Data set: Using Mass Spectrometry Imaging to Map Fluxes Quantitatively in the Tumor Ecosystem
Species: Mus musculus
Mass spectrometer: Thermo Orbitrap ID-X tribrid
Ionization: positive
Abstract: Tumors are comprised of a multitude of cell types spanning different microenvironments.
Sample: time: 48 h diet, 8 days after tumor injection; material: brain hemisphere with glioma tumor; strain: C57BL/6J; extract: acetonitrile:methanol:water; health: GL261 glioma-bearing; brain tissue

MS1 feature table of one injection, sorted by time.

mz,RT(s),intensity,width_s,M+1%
121.086,258,1.4e4,9,-
147.076,258,1.3e4,11,-
85.048,258,1.2e4,11,-
192.050,258,1.1e4,13,-
100.076,258,1.1e4,26,-
264.155,258,1.0e4,9,-
220.145,258,7.2e3,16,-
134.108,258,7.1e3,7,-
99.055,258,6.8e3,11,-
131.118,258,6.8e3,26,-
301.118,258,6.7e3,13,-
257.149,258,4.4e3,15,-
179.040,260,5.6e4,7,-
248.143,260,5.3e4,11,-
669.180,260,4.5e4,22,47
177.043,260,4.4e4,9,-
190.107,260,4.0e4,43,-
69.070,260,3.8e4,9,-
127.050,260,1.6e4,7,-
164.092,260,1.2e4,16,-
154.063,260,1.2e4,5,-
781.253,260,8.4e3,13,-
263.151,260,6.9e3,11,-
343.005,260,4.7e3,7,-
154.061,260,4.3e3,22,-
179.049,262,5.9e4,7,-
139.058,262,2.1e4,9,-
120.080,262,1.3e4,26,-
232.044,262,1.0e4,7,-
446.160,262,8.9e3,9,-
444.154,262,6.4e3,9,-
115.069,262,4.2e3,15,-
340.047,263,7.9e4,11,-
715.064,263,7.1e4,11,-
711.070,263,6.9e4,9,-
285.047,263,6.6e4,9,-
336.053,263,5.3e4,11,-
717.061,263,4.3e4,9,-
104.037,263,4.0e4,51,-
176.128,263,3.9e4,9,7
287.044,263,3.7e4,9,-
283.050,263,3.4e4,9,-
342.044,263,3.3e4,9,-
709.073,263,3.2e4,9,-
446.054,263,2.4e4,9,-
146.980,263,2.1e4,9,-
719.058,263,2.1e4,7,-
133.030,263,2.1e4,15,-
289.041,263,1.3e4,7,-
207.097,263,1.2e4,7,-
121.086,263,1.2e4,11,-
499.057,263,1.0e4,7,-
344.041,263,9.6e3,7,-
295.129,263,9.4e3,9,-
89.060,263,8.9e3,13,-
121.966,263,8.5e3,16,-
242.158,263,7.6e3,33,-
721.055,263,7.5e3,7,-
296.132,263,7.5e3,7,-
90.021,263,6.7e3,56,-
87.044,263,5.7e3,17,-
234.041,263,5.7e3,7,-
193.133,263,5.6e3,30,-
151.061,265,7.8e4,6,10
138.053,265,7.1e4,7,-
252.163,265,5.4e4,15,-
173.092,265,4.4e4,9,-
239.139,265,3.2e4,52,-
102.055,265,1.4e4,7,-
154.071,265,1.3e4,7,-
80.045,265,1.0e4,9,-
175.099,265,9.6e3,7,-
227.114,265,8.6e3,11,-
249.127,265,6.6e3,9,-
88.076,265,6.0e3,13,-
125.071,265,4.8e3,22,-
142.086,265,4.4e3,15,-
415.212,265,4.0e3,15,-
801.205,267,3.5e4,7,49
211.980,267,2.0e4,7,-
116.143,267,1.8e4,37,-
119.016,267,1.7e4,9,-
249.147,267,1.4e4,16,-
183.043,267,1.4e4,7,-
651.146,267,1.2e4,9,-
228.036,267,8.8e3,8,-
151.056,267,7.4e3,9,-
429.385,267,7.1e3,22,-
193.143,267,7.0e3,17,-
123.080,267,7.0e3,15,-
270.144,267,5.8e3,22,-
228.123,267,4.9e3,15,-
104.052,269,5.6e4,11,-
765.228,269,5.2e4,11,44
102.055,269,3.0e4,8,-
224.113,269,1.7e4,15,-
87.026,269,1.0e4,8,-
157.097,269,8.2e3,15,-
144.065,269,8.0e3,13,-
114.056,269,7.9e3,9,-
186.076,269,7.1e3,32,-
70.065,269,4.4e3,11,-
136.062,271,3.2e4,13,-
213.123,271,3.1e4,48,-
576.429,271,1.7e4,9,-
88.112,271,1.6e4,11,-
95.060,271,1.3e4,13,-
204.087,271,1.3e4,34,-
281.113,271,1.1e4,9,-
123.100,271,8.5e3,9,-
247.129,271,7.9e3,15,-
132.077,271,7.5e3,24,-
89.060,271,7.1e3,17,-
96.044,271,6.4e3,32,-
469.938,271,6.2e3,21,-
206.154,271,6.2e3,36,-
80.037,271,5.4e3,22,-
246.090,271,5.2e3,9,-
220.081,271,4.4e3,13,-
97.076,271,4.1e3,11,-
748.230,273,3.4e4,9,60
159.090,273,2.3e4,17,-
203.102,273,2.0e4,9,-
132.080,273,2.0e4,8,-
121.966,273,1.9e4,9,-
170.058,273,1.5e4,15,-
310.176,273,8.6e3,37,-
116.070,273,7.6e3,9,-
676.208,273,5.9e3,23,-
176.971,273,5.8e3,28,-
98.060,273,3.3e3,13,-
90.055,275,6.2e4,11,13
166.086,275,5.9e4,11,-
115.049,275,3.7e4,8,-
205.092,275,2.5e4,17,-
244.088,275,1.7e4,8,-
118.060,275,1.6e4,8,-
133.059,275,1.4e4,11,-
90.054,275,1.1e4,11,-
90.091,275,1.1e4,17,-
136.071,275,1.0e4,8,-
95.024,275,7.5e3,8,-
254.080,275,5.1e3,9,-
218.113,275,4.8e3,21,-
108.068,275,4.7e3,19,-
253.129,275,3.7e3,17,-
127.073,277,6.4e4,45,-
113.053,277,4.5e4,9,-
188.128,277,1.5e4,13,-
143.073,277,1.4e4,8,-
440.190,277,8.7e3,11,-
126.055,277,6.6e3,38,-
141.066,277,3.3e3,19,-
118.064,279,8.3e4,19,-
115.059,279,6.6e4,11,-
252.119,279,6.1e4,13,-
251.116,279,6.0e4,11,-
114.056,279,5.7e4,11,-
491.192,279,4.0e4,9,-
245.161,279,4.0e4,13,-
436.177,279,3.8e4,11,40
173.477,279,3.7e4,24,-
144.079,279,3.3e4,15,-
121.966,279,2.9e4,9,-
430.157,279,2.9e4,9,-
144.980,279,2.6e4,17,-
435.174,279,2.3e4,13,-
433.167,279,2.0e4,13,-
114.091,279,1.8e4,33,-
438.183,279,1.7e4,13,-
123.964,279,1.6e4,23,-
432.163,279,1.5e4,13,-
206.094,279,1.5e4,15,-
274.102,279,9.4e3,13,-
129.102,279,9.2e3,21,-
504.235,279,8.6e3,7,-
103.075,279,8.5e3,11,-
416.185,279,8.2e3,15,-
100.075,279,7.8e3,7,-
247.139,279,6.9e3,9,-
107.060,279,6.6e3,25,-
88.076,279,6.6e3,19,-
145.985,279,6.0e3,13,-
94.040,279,6.0e3,7,-
74.096,279,5.1e3,11,-
105.954,279,4.5e3,40,-
222.149,279,3.9e3,30,-
426.187,279,3.9e3,13,-
129.066,279,3.6e3,39,-
494.202,280,7.9e4,9,-
495.205,280,7.9e4,9,-
189.071,280,7.6e4,9,23
118.064,280,7.5e4,7,-
492.195,280,6.5e4,9,-
493.198,280,6.4e4,9,-
496.208,280,6.3e4,9,-
250.113,280,6.3e4,11,-
409.187,280,5.4e4,7,26
820.267,280,5.3e4,11,55
266.075,280,5.2e4,11,10
